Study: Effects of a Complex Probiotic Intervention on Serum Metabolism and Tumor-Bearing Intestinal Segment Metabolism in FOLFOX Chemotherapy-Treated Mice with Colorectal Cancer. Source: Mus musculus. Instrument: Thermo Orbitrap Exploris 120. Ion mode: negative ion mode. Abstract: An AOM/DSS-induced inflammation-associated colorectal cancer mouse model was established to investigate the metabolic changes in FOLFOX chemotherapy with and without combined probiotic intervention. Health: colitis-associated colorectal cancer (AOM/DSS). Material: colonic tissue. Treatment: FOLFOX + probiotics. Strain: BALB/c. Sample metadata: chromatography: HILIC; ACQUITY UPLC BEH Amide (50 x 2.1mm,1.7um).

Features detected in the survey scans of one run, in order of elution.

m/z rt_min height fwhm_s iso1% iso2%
118.969 1.39 2.4e5 31 - -
528.271 1.39 2.0e5 6 33 -
219.175 1.39 1.5e5 54 - -
352.788 1.39 1.4e5 20 - -
328.096 1.39 1.3e5 5 - -
114.934 1.39 1.0e5 31 - -
146.959 1.39 9.3e4 8 - -
237.061 1.39 8.8e4 25 - -
134.943 1.39 8.8e4 26 - -
278.856 1.39 8.4e4 19 - -
339.198 1.39 7.9e4 31 - -
154.933 1.39 7.9e4 26 - -
147.962 1.39 7.2e4 27 - -
137.024 1.40 2.5e5 8 - -
132.946 1.40 2.2e5 31 - -
354.785 1.40 1.6e5 24 - -
247.917 1.40 8.9e4 26 - -
339.057 1.40 8.5e4 8 - -
122.024 1.40 7.8e4 21 - -
159.939 1.40 7.2e4 21 - -
325.183 1.41 4.2e5 40 - -
198.907 1.41 3.4e5 29 - -
166.013 1.41 1.5e5 8 - -
370.759 1.41 1.1e5 20 - -
193.001 1.41 9.8e4 9 - -
201.905 1.41 9.6e4 24 - -
94.980 1.43 6.2e5 42 - -
294.008 1.43 3.2e5 5 - -
471.241 1.43 1.2e5 5 - -
868.606 1.43 8.9e4 21 - -
168.017 1.43 8.4e4 3 - -
506.287 1.43 8.0e4 3 - -
842.590 1.43 6.9e4 8 - -
214.991 1.43 6.8e4 4 - -
153.981 1.43 6.1e4 16 - -
155.865 1.43 5.8e4 11 - -
841.578 1.43 5.0e4 4 - -
263.139 1.44 1.7e5 5 - -
338.811 1.44 1.2e5 23 - -
266.989 1.44 1.2e5 4 - -
309.982 1.44 1.0e5 4 - -
139.026 1.44 8.1e4 19 - -
321.849 1.44 7.1e4 22 - -
743.521 1.44 6.3e4 8 - -
130.992 1.44 6.2e4 15 - -
883.531 1.44 5.8e4 4 - -
251.078 1.45 3.1e5 4 - -
464.784 1.45 8.9e4 19 - -
455.737 1.45 7.1e4 14 - -
356.782 1.45 6.5e4 17 - -
220.064 1.46 4.2e5 4 - -
311.167 1.46 2.5e5 40 - -
379.807 1.47 1.7e5 25 - -
365.830 1.47 1.0e5 21 - -
245.012 1.48 2.8e5 5 - -
117.928 1.48 2.1e5 35 - -
165.019 1.48 1.9e5 14 - -
200.904 1.48 1.3e5 28 - -
385.016 1.48 1.1e5 5 - -
357.996 1.48 1.0e5 7 - -
112.999 1.48 6.5e4 7 - -
424.797 1.48 6.2e4 13 - -
259.042 1.49 7.1e5 3 - -
193.013 1.49 3.2e5 4 - -
239.039 1.49 3.0e5 4 - -
214.995 1.49 2.8e5 4 - -
220.031 1.49 2.7e5 3 - -
97.004 1.49 2.4e5 5 - -
114.030 1.49 2.4e5 5 - -
242.013 1.49 2.2e5 5 - -
237.054 1.49 1.5e5 4 - -
113.024 1.49 1.5e5 35 - -
163.040 1.49 1.3e5 29 - -
230.968 1.49 1.3e5 4 - -
98.020 1.49 1.3e5 7 - -
195.010 1.49 1.1e5 3 - -
216.991 1.49 1.1e5 5 - -
140.010 1.49 1.1e5 6 - -
297.152 1.49 1.0e5 39 - -
302.034 1.49 9.8e4 6 - -
131.017 1.49 7.8e4 16 - -
288.928 1.49 7.8e4 3 - -
400.989 1.49 7.2e4 3 - -
193.025 1.49 6.0e4 16 - -
413.289 1.49 5.1e4 5 - -
257.987 1.51 1.1e5 3 - -
336.814 1.51 1.1e5 23 - -
326.186 1.51 9.8e4 37 - -
192.066 1.51 9.1e4 3 - -
439.762 1.51 8.1e4 17 - -
289.901 1.51 6.6e4 7 - -
211.928 1.51 6.3e4 17 - -
102.019 1.52 1.8e5 40 - -
816.575 1.52 1.4e5 24 55 -
397.778 1.52 9.8e4 25 - -
305.875 1.52 9.4e4 24 - -
209.935 1.52 7.9e4 23 - -
348.868 1.52 7.6e4 22 - -
201.996 1.52 7.1e4 22 - -
147.012 1.52 5.6e4 21 - -
304.985 1.52 5.3e4 7 - -
129.019 1.53 6.4e5 42 - -
422.800 1.53 1.1e5 24 - -
534.796 1.53 5.8e4 7 - -
158.082 1.53 5.7e4 8 - -
231.943 1.54 2.0e5 25 - -
381.804 1.54 1.4e5 25 - -
390.852 1.54 1.4e5 21 - -
162.042 1.54 9.4e4 9 - -
840.574 1.54 9.3e4 23 - -
171.957 1.54 8.3e4 14 - -
480.758 1.54 7.3e4 19 - -
437.766 1.54 7.1e4 14 - -
276.071 1.54 7.1e4 15 - -
245.984 1.54 5.5e4 13 - -
406.826 1.55 1.6e5 23 - -
95.976 1.55 1.2e5 41 - -
491.804 1.55 8.7e4 16 - -
515.286 1.55 8.2e4 3 - -
518.822 1.55 8.1e4 16 - -
408.823 1.55 7.7e4 21 - -
175.024 1.55 5.9e4 5 - -
187.051 1.55 5.8e4 6 - -
312.171 1.55 5.6e4 10 - -
243.170 1.56 3.0e5 10 - -
155.983 1.56 1.7e5 16 - -
98.021 1.56 1.5e5 28 - -
98.028 1.56 1.4e5 24 - -
437.169 1.56 1.3e5 4 - -
363.833 1.56 1.3e5 23 - -
238.912 1.56 7.2e4 20 - -
507.777 1.56 6.0e4 11 - -
433.845 1.57 1.6e5 22 - -
160.993 1.57 8.1e4 8 - -
238.019 1.57 7.6e4 27 - -
364.842 1.57 5.9e4 9 - -
392.849 1.57 5.6e4 3 - -
219.038 1.57 5.4e4 5 - -
224.961 1.59 6.0e5 4 - -
141.980 1.59 2.4e5 4 - -
240.935 1.59 2.3e5 4 - -
197.942 1.59 1.4e5 3 - -
185.038 1.59 1.2e5 24 - -
261.127 1.59 1.2e5 8 - -
395.781 1.59 1.2e5 25 - -
194.955 1.59 1.1e5 38 - -
136.991 1.59 8.3e4 33 - -
234.061 1.59 8.0e4 20 - -
146.973 1.59 5.8e4 5 - -
156.998 1.59 5.6e4 6 - -
255.046 1.60 3.4e5 54 - -
208.028 1.60 1.7e5 37 - -
467.299 1.60 8.4e4 3 - -
413.289 1.60 6.0e4 13 - -
235.045 1.60 5.4e4 6 - -
268.059 1.61 3.1e5 3 - -
241.040 1.61 2.6e5 4 - -
265.084 1.61 2.5e5 3 - -
182.075 1.61 2.3e5 4 - -
164.056 1.61 2.3e5 29 - -
223.075 1.61 1.4e5 4 - -
284.033 1.61 1.4e5 3 - -
257.014 1.61 1.2e5 3 - -
331.042 1.61 1.2e5 4 - -
248.079 1.61 9.7e4 25 - -
178.050 1.61 9.5e4 4 - -
243.037 1.61 9.5e4 3 - -
138.017 1.61 8.9e4 19 - -
871.690 1.62 6.2e5 5 51 -
874.662 1.62 5.4e5 4 46 -
847.640 1.62 3.9e5 4 50 36
188.092 1.62 3.1e5 4 - -
243.027 1.62 1.4e5 7 - -
176.038 1.62 1.1e5 3 - -
959.639 1.62 6.6e4 3 - -
869.673 1.63 6.7e5 5 52 -
872.648 1.63 4.9e5 4 60 -
845.627 1.63 2.9e5 5 - -
846.632 1.63 2.6e5 4 - -
98.027 1.63 2.2e5 3 - -
98.029 1.63 1.2e5 10 - -
270.046 1.63 1.2e5 6 - -
131.034 1.63 1.1e5 40 - -
99.021 1.63 7.6e4 19 - -
207.050 1.63 7.2e4 14 - -
188.012 1.63 7.0e4 10 - -
172.097 1.64 2.0e5 3 - -
354.039 1.64 1.9e5 12 - -
843.658 1.64 1.1e5 3 - -
156.001 1.64 8.7e4 33 - -
766.571 1.65 5.2e5 5 - -
273.006 1.65 3.9e5 5 - -
739.550 1.65 2.8e5 4 49 -
333.111 1.65 1.8e5 4 - -
321.067 1.65 1.7e5 11 - -
294.049 1.65 1.4e5 12 - -
98.020 1.65 1.4e5 18 - -
396.107 1.65 1.4e5 3 - -
844.612 1.65 1.3e5 5 - -
215.032 1.65 1.1e5 7 - -
252.071 1.65 1.1e5 33 - -
267.232 1.65 5.6e4 6 - -
199.037 1.67 3.5e5 4 - -
117.055 1.67 2.8e5 4 - -
201.034 1.67 1.2e5 4 - -
181.952 1.67 1.2e5 22 - -
197.929 1.67 9.0e4 21 - -
258.072 1.67 8.9e4 12 - -
201.012 1.67 6.3e4 12 - -
251.088 1.67 5.3e4 5 - -
240.035 1.68 4.1e5 43 - -
180.027 1.68 3.2e5 24 - -
192.958 1.68 2.9e5 37 - -
159.029 1.68 2.7e5 39 - -
179.955 1.68 2.2e5 21 - -
818.591 1.68 2.0e5 26 55 -
119.016 1.68 1.8e5 36 - -
815.626 1.68 1.7e5 3 - -
183.001 1.68 1.6e5 22 - -
223.019 1.68 1.6e5 33 - -
163.061 1.68 1.5e5 3 - -
208.061 1.68 1.4e5 5 - -
817.642 1.68 1.3e5 3 - -
820.616 1.68 1.3e5 4 - -
164.937 1.68 1.2e5 27 - -
449.819 1.68 1.0e5 22 - -
332.894 1.68 1.0e5 21 - -
74.962 1.68 9.4e4 31 - -
247.054 1.68 8.9e4 8 - -
507.777 1.68 6.7e4 3 - -
143.991 1.69 5.3e5 33 - -
206.974 1.69 5.0e5 14 15 15
195.932 1.69 2.3e5 21 - -
159.965 1.69 1.6e5 35 - -
213.066 1.69 1.6e5 12 - -
86.024 1.69 1.5e5 36 - -
417.871 1.69 1.3e5 17 - -
285.206 1.69 9.1e4 3 - -
216.880 1.69 8.2e4 21 - -
294.039 1.69 7.4e4 5 - -
275.031 1.70 4.4e5 3 - -
177.040 1.70 4.3e5 40 - -
176.980 1.70 2.7e5 39 - -
272.056 1.70 2.1e5 3 - -
248.012 1.70 2.0e5 3 - -
256.012 1.70 1.4e5 23 - -
338.014 1.70 1.4e5 3 - -
178.978 1.70 1.3e5 39 - -
380.028 1.70 9.4e4 3 - -
198.975 1.70 8.7e4 18 - -
301.979 1.70 6.4e4 5 - -
787.594 1.71 7.1e5 3 43 -
790.570 1.71 4.7e5 3 53 -
253.049 1.71 2.5e5 4 - -
121.029 1.71 2.4e5 54 - -
142.050 1.71 1.6e5 6 - -
327.133 1.71 1.4e5 3 - -
220.995 1.71 1.1e5 25 - -
148.043 1.71 8.9e4 3 - -
254.960 1.71 8.4e4 19 - -
286.002 1.71 7.5e4 6 - -
232.978 1.71 6.8e4 14 - -
612.313 1.71 6.2e4 8 - -
115.040 1.72 5.2e5 31 - -
775.594 1.72 2.2e5 3 - -
778.569 1.72 1.1e5 3 - -
154.050 1.72 9.2e4 9 - -
105.019 1.72 6.9e4 31 - -
158.082 1.72 6.1e4 4 - -
865.504 1.73 7.2e5 4 54 -
822.511 1.73 6.2e5 4 49 40
859.555 1.73 6.1e5 3 44 -
800.589 1.73 6.0e5 3 49 -
73.029 1.73 5.3e5 52 - -
84.732 1.73 4.4e5 3 - -
819.538 1.73 4.0e5 3 45 -
84.951 1.73 4.0e5 3 - -
838.484 1.73 3.7e5 4 53 53
687.544 1.73 2.6e5 3 - -
835.511 1.73 2.4e5 3 49 -
903.590 1.73 2.2e5 3 - -
805.601 1.73 2.2e5 3 - -
159.056 1.73 2.1e5 15 - -
81.949 1.73 2.0e5 3 - -
795.493 1.73 1.7e5 3 - -
166.062 1.73 1.6e5 54 - -
923.463 1.73 1.5e5 4 - -
85.062 1.73 1.5e5 3 - -
811.467 1.73 1.4e5 3 - -
84.619 1.73 1.4e5 3 - -
97.040 1.73 1.3e5 37 - -
797.491 1.73 1.2e5 3 - -
361.124 1.73 1.2e5 6 - -
296.099 1.73 1.1e5 7 - -
197.056 1.73 1.0e5 47 - -
819.492 1.73 9.1e4 3 - -
221.154 1.73 8.8e4 54 - -
127.026 1.73 7.7e4 3 - -
225.051 1.73 7.4e4 15 - -
762.540 1.74 7.3e5 3 - -
846.558 1.74 5.4e5 3 31 -
845.557 1.74 4.0e5 4 - -
862.530 1.74 3.5e5 3 42 -
735.519 1.74 3.4e5 4 - -
235.973 1.74 3.0e5 34 - -
177.990 1.74 2.7e5 18 - -
848.534 1.74 2.4e5 3 - -
950.481 1.74 2.2e5 4 51 -
861.535 1.74 2.2e5 3 - -
616.468 1.74 1.9e5 3 - -
196.001 1.74 1.8e5 24 - -
518.360 1.74 1.7e5 3 - -
197.807 1.74 1.4e5 33 - -
213.087 1.74 1.3e5 23 - -
934.506 1.74 1.3e5 4 - -
72.009 1.74 1.1e5 41 - -
195.810 1.74 9.9e4 33 - -
199.804 1.74 6.8e4 6 - -
747.563 1.76 5.7e5 3 46 -
80.965 1.76 5.1e5 4 - -
142.020 1.76 4.1e5 35 - -
110.975 1.76 2.3e5 4 - -
102.031 1.76 2.3e5 32 - -
750.538 1.76 2.2e5 4 46 -
626.344 1.76 2.0e5 3 - -
83.025 1.76 1.4e5 48 - -
723.518 1.76 1.3e5 3 - -
146.028 1.76 8.3e4 3 - -
195.040 1.76 6.3e4 7 - -
359.013 1.76 6.2e4 8 - -
605.319 1.77 6.3e5 3 26 -
733.548 1.77 4.8e5 3 - -
564.365 1.77 3.4e5 3 - -
736.522 1.77 3.2e5 3 - -
492.344 1.77 3.0e5 3 - -
138.055 1.77 2.3e5 3 - -
174.992 1.77 2.3e5 22 - -
151.061 1.77 6.0e4 9 - -
225.926 1.78 5.0e5 4 - -
99.006 1.78 4.3e5 26 - -
222.951 1.78 3.7e5 20 - -
243.898 1.78 3.4e5 6 - -
905.516 1.78 2.9e5 3 - -
299.005 1.78 2.2e5 22 - -
101.980 1.78 2.2e5 24 - -
182.929 1.78 2.0e5 5 - -
666.469 1.78 2.0e5 3 - -
277.064 1.78 1.9e5 3 - -
893.551 1.78 1.4e5 3 - -
245.894 1.78 1.3e5 7 - -
166.983 1.78 1.0e5 32 - -
199.087 1.78 9.9e4 3 - -
181.009 1.78 9.4e4 21 - -
301.978 1.78 8.0e4 9 - -
117.954 1.78 7.5e4 14 - -
196.993 1.78 7.4e4 16 - -
318.994 1.78 6.8e4 19 - -
219.977 1.79 6.8e5 23 - -
236.991 1.79 5.8e5 24 16 17
869.552 1.79 4.6e5 3 53 -
172.957 1.79 4.6e5 27 - -
154.947 1.79 4.0e5 25 - -
203.999 1.79 3.8e5 21 - -
229.155 1.79 3.6e5 7 - -
283.027 1.79 2.6e5 22 - -
209.045 1.79 1.7e5 26 - -
179.037 1.79 1.6e5 37 - -
325.062 1.79 1.1e5 14 - -
249.025 1.79 6.4e4 18 - -
114.980 1.79 6.3e4 4 - -
262.954 1.79 5.9e4 3 - -
583.335 1.80 6.8e5 3 - -
541.324 1.80 6.8e5 3 - -
549.290 1.80 5.7e5 3 - -
488.313 1.80 4.9e5 3 - -
528.308 1.80 4.1e5 3 - -
527.309 1.80 3.8e5 3 - -
546.315 1.80 2.8e5 3 - -
867.538 1.80 2.2e5 3 - -
466.292 1.80 2.2e5 3 - -
146.024 1.80 9.7e4 46 - -
485.090 1.81 5.5e5 4 - -
986.496 1.81 4.1e5 3 56 25
913.576 1.81 3.7e5 3 53 -
907.530 1.81 3.5e5 3 - -
638.437 1.81 2.7e5 3 - -
843.536 1.81 2.1e5 3 - -
356.170 1.81 2.0e5 44 - -
287.062 1.81 1.0e5 18 - -
351.083 1.81 1.0e5 11 - -
967.549 1.82 6.7e5 3 45 -
970.522 1.82 5.7e5 3 52 20
210.016 1.82 5.7e5 7 - -
520.255 1.82 5.7e5 3 - -
247.111 1.82 4.5e5 3 - -
636.422 1.82 4.4e5 3 - -
581.319 1.82 4.0e5 3 - -
536.230 1.82 3.8e5 3 - -
98.506 1.82 3.6e5 3 - -
648.225 1.82 3.5e5 3 - -
